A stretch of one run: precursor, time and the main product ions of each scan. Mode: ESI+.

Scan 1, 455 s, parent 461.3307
{"peakList": [[137.125,511],[199.152,483],[327.353,417],[361.275,401],[425.342,428],[427.363,763],[441.389,620],[443.300,445],[445.373,999],[459.318,434]]}

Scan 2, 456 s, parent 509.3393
{"peakList": [[185.136,51],[197.073,38],[239.238,32],[267.118,34],[283.247,37],[321.249,38],[506.356,32],[507.262,50],[507.333,286],[509.344,999]]}

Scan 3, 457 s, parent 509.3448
{"peakList": [[197.067,36],[203.157,29],[385.267,31],[453.354,28],[465.332,26],[467.552,28],[506.315,32],[507.229,29],[507.336,220],[509.347,999]]}

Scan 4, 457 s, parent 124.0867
{"peakList": [[124.086,999]]}

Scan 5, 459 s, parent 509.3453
{"peakList": [[125.103,115],[159.122,112],[191.169,128],[237.173,139],[261.179,101],[327.289,109],[466.294,166],[467.359,101],[507.353,313],[509.347,999]]}

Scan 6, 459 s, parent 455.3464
{"peakList": [[100.067,211],[121.100,294],[199.146,183],[199.197,183],[200.118,214],[435.328,205],[437.299,288],[437.349,754],[453.317,588],[455.346,999]]}

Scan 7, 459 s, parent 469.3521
{"peakList": [[93.071,344],[135.076,449],[158.082,330],[171.097,339],[185.131,467],[263.177,344],[426.351,399],[453.339,385],[467.374,330],[469.345,999]]}

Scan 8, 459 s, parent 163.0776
{"peakList": [[105.032,271],[163.075,999]]}

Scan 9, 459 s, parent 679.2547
{"peakList": [[117.092,21],[337.105,428],[338.105,89],[365.136,999],[366.072,29],[366.139,267],[367.143,58],[447.289,21],[677.377,51],[677.429,34]]}

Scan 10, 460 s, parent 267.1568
{"peakList": [[181.167,730],[209.123,634],[223.212,826],[265.138,999]]}

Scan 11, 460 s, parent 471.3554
{"peakList": [[161.136,414],[173.141,316],[203.134,404],[213.109,311],[297.196,455],[423.343,330],[453.329,432],[469.311,455],[469.361,358],[471.357,999]]}

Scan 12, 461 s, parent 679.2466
{"peakList": [[337.105,401],[338.068,25],[338.115,65],[339.114,31],[365.064,34],[365.137,999],[366.086,45],[366.136,165],[367.146,59],[677.424,63]]}

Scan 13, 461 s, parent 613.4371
{"peakList": [[95.084,283],[143.109,279],[306.254,283],[317.172,472],[319.189,315],[409.324,370],[425.336,307],[427.365,999],[428.360,504],[611.406,539]]}

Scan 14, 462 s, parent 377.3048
{"peakList": [[99.044,673],[114.139,940],[149.056,999],[161.097,722],[169.044,475],[189.107,673],[227.172,475],[334.322,554],[340.344,594],[356.176,495]]}

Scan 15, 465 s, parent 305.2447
{"peakList": [[97.067,309],[305.249,999]]}

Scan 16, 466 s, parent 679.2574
{"peakList": [[199.138,25],[271.194,26],[337.037,46],[337.107,558],[338.110,125],[365.054,62],[365.135,999],[366.068,34],[366.135,156],[677.456,70]]}

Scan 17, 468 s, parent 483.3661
{"peakList": [[97.104,128],[111.121,87],[171.098,101],[183.112,78],[189.105,77],[192.103,77],[207.108,110],[225.112,80],[481.352,333],[483.361,999]]}

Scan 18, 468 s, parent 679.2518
{"peakList": [[95.075,23],[282.213,21],[337.040,26],[337.105,437],[338.113,95],[365.136,999],[366.132,200],[496.319,21],[659.454,24],[677.428,32]]}

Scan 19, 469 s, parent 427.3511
{"peakList": [[95.084,803],[121.099,705],[125.131,607],[153.089,999],[189.167,646],[197.129,911],[275.240,607],[305.226,735],[393.353,588],[425.350,715]]}

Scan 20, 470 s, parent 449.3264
{"peakList": [[95.048,91],[111.096,99],[176.104,82],[179.106,108],[248.129,98],[411.370,86],[413.306,85],[433.312,83],[447.357,151],[449.325,999]]}

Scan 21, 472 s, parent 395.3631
{"peakList": [[97.098,475],[106.077,448],[123.090,489],[145.105,765],[159.114,793],[173.137,545],[241.200,613],[255.215,655],[269.227,503],[393.288,999]]}

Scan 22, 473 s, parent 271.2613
{"peakList": [[95.076,192],[97.044,59],[121.082,152],[136.122,208],[159.138,133],[168.149,99],[217.191,93],[243.200,155],[253.226,109],[271.263,999]]}

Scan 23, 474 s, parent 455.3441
{"peakList": [[109.099,370],[161.102,270],[175.148,311],[187.148,540],[227.157,377],[229.086,278],[248.126,259],[299.276,289],[453.367,289],[455.350,999]]}

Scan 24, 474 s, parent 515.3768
{"peakList": [[187.145,523],[191.180,494],[201.169,361],[203.178,246],[217.198,463],[233.152,523],[395.330,337],[437.346,301],[513.419,281],[515.374,999]]}

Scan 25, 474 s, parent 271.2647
{"peakList": [[226.152,999],[231.130,460],[267.016,460]]}

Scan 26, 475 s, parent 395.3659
{"peakList": [[97.068,216],[123.119,226],[133.099,184],[145.105,284],[157.104,327],[241.195,201],[275.282,204],[295.248,201],[393.351,385],[395.369,999]]}

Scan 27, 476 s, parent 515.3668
{"peakList": [[143.103,191],[189.166,194],[191.183,260],[245.140,279],[438.349,194],[494.414,306],[512.435,999],[512.509,244],[513.413,258],[513.458,260]]}

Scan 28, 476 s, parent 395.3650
{"peakList": [[95.091,436],[96.087,449],[133.086,463],[139.067,436],[157.108,463],[181.107,483],[213.148,402],[223.207,416],[287.246,402],[393.352,999]]}

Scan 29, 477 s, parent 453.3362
{"peakList": [[177.165,152],[189.096,135],[275.242,121],[295.227,99],[299.256,101],[305.207,103],[419.306,84],[427.364,344],[451.328,124],[453.331,999]]}

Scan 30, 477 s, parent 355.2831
{"peakList": [[97.098,439],[101.041,363],[189.130,356],[193.156,337],[219.966,363],[243.117,344],[257.148,337],[319.328,484],[331.304,999],[353.300,598]]}

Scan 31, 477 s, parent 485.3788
{"peakList": [[99.077,85],[197.087,84],[209.096,118],[220.143,76],[251.129,90],[430.369,107],[464.339,95],[469.346,91],[483.355,183],[485.380,999]]}

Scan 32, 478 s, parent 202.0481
{"peakList": [[118.047,999]]}

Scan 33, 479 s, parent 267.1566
{"peakList": [[122.089,53],[249.135,45],[249.156,106],[267.154,999]]}

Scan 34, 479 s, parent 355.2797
{"peakList": [[109.097,283],[135.084,283],[222.041,325],[251.270,325],[313.283,288],[319.286,325],[331.304,929],[332.310,297],[353.222,335],[355.278,999]]}

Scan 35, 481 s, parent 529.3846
{"peakList": [[185.135,349],[189.164,497],[190.169,224],[203.176,456],[249.101,170],[287.239,248],[451.347,295],[495.387,183],[527.391,187],[529.385,999]]}

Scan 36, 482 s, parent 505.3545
{"peakList": [[129.088,43],[161.143,58],[178.091,45],[225.116,37],[239.241,42],[249.087,50],[346.189,42],[356.733,37],[465.294,36],[505.348,999]]}

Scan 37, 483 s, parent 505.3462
{"peakList": [[159.110,37],[161.073,44],[177.137,48],[177.165,36],[219.152,37],[305.286,39],[461.314,59],[503.303,67],[503.376,81],[505.350,999]]}

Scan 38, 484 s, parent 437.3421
{"peakList": [[99.077,22],[185.126,23],[211.080,21],[213.124,53],[215.139,33],[231.144,32],[419.332,52],[435.314,27],[435.348,26],[437.342,999]]}

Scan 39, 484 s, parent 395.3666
{"peakList": [[111.121,133],[145.103,125],[159.120,228],[177.164,114],[199.147,127],[377.295,100],[377.336,178],[393.247,107],[393.356,400],[395.367,999]]}

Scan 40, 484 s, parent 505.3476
{"peakList": [[191.084,37],[221.225,29],[223.135,38],[458.370,32],[463.343,45],[465.334,30],[467.307,38],[502.393,44],[503.379,47],[505.351,999]]}

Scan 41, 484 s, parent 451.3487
{"peakList": [[123.116,398],[161.124,240],[177.159,254],[190.161,390],[203.178,247],[392.299,229],[392.343,247],[433.314,286],[434.338,251],[449.327,999]]}

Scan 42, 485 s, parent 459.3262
{"peakList": [[191.110,72],[243.214,65],[411.318,55],[411.376,61],[439.356,177],[440.359,119],[441.325,63],[457.305,116],[457.365,314],[459.321,999]]}

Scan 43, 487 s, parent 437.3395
{"peakList": [[111.120,621],[147.104,817],[161.131,707],[165.159,865],[191.153,999],[212.136,744],[287.231,719],[305.290,744],[374.152,756],[396.303,621]]}

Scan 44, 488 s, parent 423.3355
{"peakList": [[135.117,362],[149.137,383],[203.171,342],[205.195,628],[217.188,339],[227.181,310],[245.236,572],[407.358,790],[421.348,595],[423.333,999]]}

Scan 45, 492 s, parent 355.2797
{"peakList": [[175.127,853],[196.838,737],[217.193,446],[224.057,456],[295.292,611],[297.288,999],[303.107,446],[331.306,485],[353.254,679],[353.322,533]]}

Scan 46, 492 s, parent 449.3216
{"peakList": [[125.135,213],[135.123,132],[157.092,150],[229.159,195],[388.307,135],[411.364,150],[415.323,267],[429.311,159],[447.252,153],[447.314,999]]}

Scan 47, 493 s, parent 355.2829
{"peakList": [[255.175,83],[265.067,104],[281.249,85],[331.304,166],[333.259,101],[338.297,122],[353.071,98],[355.279,999]]}

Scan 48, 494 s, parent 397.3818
{"peakList": [[105.069,257],[126.059,244],[147.118,384],[161.125,561],[177.166,250],[257.218,328],[276.268,277],[315.283,297],[327.303,378],[397.382,999]]}

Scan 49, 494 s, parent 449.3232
{"peakList": [[101.952,141],[196.123,138],[207.128,164],[411.358,144],[416.368,135],[430.370,141],[446.359,155],[447.298,227],[447.349,276],[449.324,999]]}

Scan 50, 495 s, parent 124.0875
{"peakList": [[123.099,76],[124.051,131],[124.086,999]]}

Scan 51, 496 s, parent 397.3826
{"peakList": [[81.068,287],[97.104,264],[123.088,294],[123.117,257],[127.072,275],[131.078,272],[300.256,279],[379.245,268],[395.361,735],[397.379,999]]}

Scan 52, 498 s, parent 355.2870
{"peakList": [[205.115,925],[222.050,888],[295.253,740],[295.313,795],[317.158,814],[337.288,703],[337.356,925],[339.226,888],[353.270,999],[353.352,906]]}

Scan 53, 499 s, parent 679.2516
{"peakList": [[233.061,61],[337.104,786],[338.102,75],[365.031,55],[365.136,999],[366.136,285],[366.194,45],[367.135,72],[677.442,97],[677.494,123]]}

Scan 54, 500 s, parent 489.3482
{"peakList": [[125.095,41],[233.111,500],[234.114,63],[247.246,53],[251.127,43],[411.339,40],[487.272,65],[487.352,51],[487.386,42],[489.351,999]]}

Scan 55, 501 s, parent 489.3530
{"peakList": [[173.119,70],[189.071,74],[195.129,76],[233.114,451],[234.114,140],[236.134,74],[349.271,75],[487.266,107],[487.364,204],[489.351,999]]}

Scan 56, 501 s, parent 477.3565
{"peakList": [[223.138,69],[271.020,58],[281.055,58],[363.327,58],[435.266,56],[436.304,56],[475.333,60],[475.366,107],[475.395,58],[477.351,999]]}

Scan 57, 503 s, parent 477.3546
{"peakList": [[95.088,172],[139.115,155],[207.095,169],[267.153,237],[299.187,178],[337.096,237],[437.338,254],[455.919,198],[475.177,209],[477.353,999]]}

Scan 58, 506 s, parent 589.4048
{"peakList": [[171.127,55],[219.217,49],[296.233,56],[331.145,50],[413.320,55],[426.390,47],[557.437,45],[587.351,49],[587.406,104],[589.405,999]]}

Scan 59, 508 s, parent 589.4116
{"peakList": [[201.169,100],[211.130,121],[236.199,121],[247.219,121],[321.233,140],[333.159,130],[413.361,101],[528.344,101],[586.465,226],[589.404,999]]}

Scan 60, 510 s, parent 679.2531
{"peakList": [[328.084,69],[337.105,454],[338.098,95],[365.037,70],[365.133,999],[366.140,220],[367.137,56],[607.375,48],[663.457,50],[677.466,62]]}

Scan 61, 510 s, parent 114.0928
{"peakList": [[97.029,117],[114.091,999]]}

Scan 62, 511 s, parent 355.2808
{"peakList": [[126.132,137],[137.141,137],[209.125,132],[221.100,115],[295.153,105],[313.289,85],[336.285,112],[355.278,999]]}

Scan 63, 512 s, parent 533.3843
{"peakList": [[142.074,44],[191.112,51],[235.116,46],[261.164,61],[277.194,47],[277.221,61],[307.119,59],[345.172,53],[531.378,143],[533.377,999]]}

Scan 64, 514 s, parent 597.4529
{"peakList": [[177.114,197],[239.183,245],[411.371,219],[423.273,203],[423.359,999],[424.373,500],[425.370,187],[595.460,170],[595.501,164],[597.456,259]]}

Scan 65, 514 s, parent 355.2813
{"peakList": [[97.948,39],[163.157,252],[171.115,287],[352.100,49],[353.202,46],[353.245,133],[355.283,999]]}

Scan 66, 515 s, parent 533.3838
{"peakList": [[135.076,28],[195.139,24],[222.205,24],[251.152,23],[275.137,36],[277.140,24],[324.214,21],[531.363,67],[531.397,56],[533.378,999]]}

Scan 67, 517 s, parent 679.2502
{"peakList": [[319.179,90],[337.105,510],[365.135,999],[366.141,184],[367.141,94],[495.279,87],[663.419,110],[663.443,113],[677.446,84],[677.481,118]]}

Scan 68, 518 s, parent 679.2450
{"peakList": [[171.140,80],[337.097,345],[338.057,62],[338.097,171],[365.137,999],[366.103,74],[366.138,310],[439.198,215],[677.438,93],[677.481,79]]}

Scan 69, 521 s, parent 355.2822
{"peakList": [[95.087,95],[173.131,153],[254.143,73],[255.201,106],[284.297,88],[295.302,99],[297.262,68],[338.345,122],[339.344,79],[355.281,999]]}

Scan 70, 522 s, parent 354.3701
{"peakList": [[111.124,134],[135.116,117],[143.092,170],[171.145,126],[269.261,105],[284.292,508],[303.299,163],[313.291,114],[313.318,114],[354.373,999]]}

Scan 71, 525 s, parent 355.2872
{"peakList": [[173.136,736],[189.166,999],[222.031,605],[303.298,420],[307.208,697]]}

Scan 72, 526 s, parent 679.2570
{"peakList": [[323.193,39],[337.104,585],[338.111,130],[365.136,999],[366.138,341],[367.135,56],[439.208,46],[676.476,35],[677.453,67],[677.515,85]]}

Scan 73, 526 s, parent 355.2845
{"peakList": [[97.103,95],[159.079,100],[224.930,36],[229.202,66],[271.208,86],[273.066,64],[295.145,58],[335.277,66],[353.273,87],[355.282,999]]}

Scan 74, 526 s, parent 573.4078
{"peakList": [[233.161,125],[315.156,101],[317.176,999],[318.184,148],[319.177,244],[365.141,109],[397.338,80],[571.360,80],[571.407,266],[573.410,779]]}

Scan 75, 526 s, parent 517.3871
{"peakList": [[233.055,80],[233.083,159],[233.116,495],[234.116,100],[235.131,108],[261.135,134],[389.308,80],[515.372,84],[515.396,100],[517.391,999]]}

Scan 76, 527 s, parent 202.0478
{"peakList": [[112.391,26],[202.048,999]]}

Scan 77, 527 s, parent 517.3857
{"peakList": [[151.082,83],[185.114,80],[191.060,127],[233.118,712],[237.075,85],[261.142,88],[308.192,95],[480.321,83],[515.381,82],[517.389,999]]}

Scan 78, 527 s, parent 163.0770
{"peakList": [[162.098,232],[163.029,247],[163.076,999],[163.111,203]]}

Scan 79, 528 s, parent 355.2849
{"peakList": [[85.103,134],[163.086,103],[184.133,110],[193.151,134],[240.069,136],[283.129,115],[284.263,105],[337.344,131],[353.364,120],[355.285,999]]}

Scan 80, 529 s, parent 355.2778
{"peakList": [[123.115,91],[245.212,87],[310.299,148],[311.352,138],[319.215,93],[353.205,102],[353.278,32],[355.282,999]]}

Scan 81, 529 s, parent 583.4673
{"peakList": [[95.090,295],[123.096,274],[189.105,267],[283.263,267],[296.232,347],[395.367,999],[396.347,461],[397.382,312],[413.375,454],[583.465,836]]}

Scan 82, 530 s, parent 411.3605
{"peakList": [[119.078,643],[146.109,735],[161.136,999],[163.147,620],[177.163,769],[190.162,873],[239.185,643],[257.223,735],[369.336,631],[395.358,838]]}

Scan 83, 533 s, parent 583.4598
{"peakList": [[133.086,156],[175.138,132],[329.180,253],[406.338,170],[411.365,375],[412.367,144],[423.357,999],[424.371,310],[581.433,184],[583.456,533]]}

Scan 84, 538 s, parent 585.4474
{"peakList": [[171.073,28],[173.101,28],[317.177,35],[397.343,212],[398.361,64],[411.247,59],[411.360,999],[412.357,301],[413.366,62],[583.449,45]]}

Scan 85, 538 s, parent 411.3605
{"peakList": [[173.040,47],[241.195,50],[271.198,51],[271.235,54],[350.382,50],[353.307,50],[393.354,116],[395.357,62],[409.355,155],[411.358,999]]}

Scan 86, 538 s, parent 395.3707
{"peakList": [[93.068,114],[123.102,108],[135.116,122],[145.104,200],[149.126,115],[159.117,266],[173.135,130],[261.246,114],[393.320,119],[395.366,999]]}

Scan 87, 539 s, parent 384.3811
{"peakList": [[98.987,880],[112.127,666],[125.090,786],[222.212,999],[241.219,626],[291.188,520],[339.365,626],[365.340,626],[366.351,760],[367.365,520]]}

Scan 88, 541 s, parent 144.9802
{"peakList": [[121.967,999]]}

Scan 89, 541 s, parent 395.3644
{"peakList": [[123.121,999],[125.125,451],[139.154,458],[161.137,548],[162.155,597],[241.195,576],[326.301,458],[379.410,722],[393.368,465],[393.402,756]]}

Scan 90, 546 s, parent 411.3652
{"peakList": [[137.136,62],[186.131,69],[189.164,77],[201.078,56],[203.147,77],[205.197,70],[217.192,92],[331.292,56],[409.365,96],[411.360,999]]}

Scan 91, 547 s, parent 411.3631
{"peakList": [[95.084,32],[107.089,34],[147.120,22],[175.102,20],[211.146,28],[219.202,21],[254.190,27],[409.132,20],[409.334,50],[411.361,999]]}

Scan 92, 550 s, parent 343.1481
{"peakList": [[95.094,77],[105.030,180],[141.130,103],[163.054,366],[163.078,999],[164.050,110],[164.080,205],[244.173,74],[319.801,88],[341.254,108]]}

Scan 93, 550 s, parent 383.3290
{"peakList": [[96.084,140],[135.116,186],[159.111,115],[161.125,127],[165.091,119],[175.099,181],[205.191,119],[267.164,115],[364.250,150],[383.334,999]]}

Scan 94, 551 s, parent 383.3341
{"peakList": [[139.141,95],[182.191,129],[216.184,114],[240.176,86],[247.235,97],[272.230,138],[381.129,155],[381.322,195],[381.359,107],[383.333,999]]}

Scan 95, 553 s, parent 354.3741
{"peakList": [[198.173,60],[202.089,68],[222.037,66],[352.059,79],[352.208,93],[354.371,999]]}

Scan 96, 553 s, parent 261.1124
{"peakList": [[108.732,39],[261.111,999]]}

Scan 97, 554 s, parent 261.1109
{"peakList": [[243.164,84],[261.109,999]]}

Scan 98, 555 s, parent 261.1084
{"peakList": [[162.089,583],[183.077,999],[259.223,300]]}

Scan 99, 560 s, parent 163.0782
{"peakList": [[104.955,273],[105.041,106],[163.080,999]]}

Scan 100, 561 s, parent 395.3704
{"peakList": [[83.089,168],[95.085,171],[111.120,206],[173.135,278],[191.183,217],[195.094,168],[261.254,220],[262.210,211],[393.234,214],[395.370,999]]}

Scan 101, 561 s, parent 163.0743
{"peakList": [[104.999,999]]}

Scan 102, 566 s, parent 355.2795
{"peakList": [[222.035,101],[295.302,94],[335.182,112],[353.238,35],[353.271,90],[355.278,999]]}

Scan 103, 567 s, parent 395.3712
{"peakList": [[147.120,200],[149.135,215],[159.118,374],[165.144,185],[261.251,154],[336.280,139],[337.099,307],[339.315,154],[393.238,137],[395.370,999]]}

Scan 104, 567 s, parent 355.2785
{"peakList": [[125.097,247],[222.051,215],[236.136,98],[298.263,169],[317.277,257],[335.318,107],[337.321,68],[353.235,143],[355.283,999]]}

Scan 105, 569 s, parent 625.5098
{"peakList": [[99.082,437],[191.144,556],[215.167,556],[231.101,412],[317.159,437],[411.323,574],[411.374,549],[423.358,512],[606.549,412],[623.488,999]]}

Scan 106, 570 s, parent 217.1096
{"peakList": [[119.009,276],[217.110,999]]}

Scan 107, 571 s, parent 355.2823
{"peakList": [[133.090,999],[183.804,407],[306.197,370],[320.255,777],[338.339,703],[353.274,814]]}

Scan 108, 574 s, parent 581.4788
{"peakList": [[111.084,256],[163.150,346],[189.116,283],[281.227,383],[299.260,390],[395.370,579],[396.379,280],[411.354,999],[413.362,400],[414.385,333]]}

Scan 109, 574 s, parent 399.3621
{"peakList": [[110.105,113],[135.113,121],[162.136,115],[173.135,113],[177.131,132],[271.086,167],[379.302,119],[382.354,117],[397.394,146],[399.366,999]]}

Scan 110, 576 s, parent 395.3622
{"peakList": [[95.076,285],[107.088,245],[125.133,289],[145.108,425],[201.162,261],[245.183,293],[337.102,389],[363.235,253],[377.381,253],[395.366,999]]}

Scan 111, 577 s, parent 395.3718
{"peakList": [[95.090,876],[135.079,484],[159.064,505],[173.132,608],[231.142,546],[277.058,690],[326.342,587],[337.079,999],[393.194,659],[393.365,701]]}

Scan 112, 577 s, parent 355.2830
{"peakList": [[163.152,571],[222.055,840],[239.196,634],[242.206,983],[299.148,999]]}

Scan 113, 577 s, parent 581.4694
{"peakList": [[189.112,60],[245.170,53],[257.175,60],[262.252,66],[330.175,57],[375.240,60],[544.508,60],[562.528,82],[563.504,57],[581.474,999]]}

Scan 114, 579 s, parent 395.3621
{"peakList": [[85.102,77],[134.101,106],[135.114,80],[145.100,161],[159.116,113],[160.116,104],[173.135,83],[239.823,100],[337.108,219],[395.367,999]]}

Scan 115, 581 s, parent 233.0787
{"peakList": [[99.080,999]]}

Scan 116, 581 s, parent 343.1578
{"peakList": [[105.032,100],[163.024,135],[163.074,999],[164.079,501],[169.087,200],[282.294,92],[341.154,116],[341.320,114]]}

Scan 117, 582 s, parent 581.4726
{"peakList": [[233.192,75],[250.242,104],[262.234,88],[262.258,168],[265.143,69],[309.266,65],[337.105,110],[562.505,266],[563.547,140],[581.479,999]]}

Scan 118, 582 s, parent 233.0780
{"peakList": [[106.574,268],[206.086,999]]}

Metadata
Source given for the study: environmental samples
Instrument: maXis
Treatment: cadaver decomposition
Material: soil swab near human cadaver
Setting: semi-arid steppe facility
Method: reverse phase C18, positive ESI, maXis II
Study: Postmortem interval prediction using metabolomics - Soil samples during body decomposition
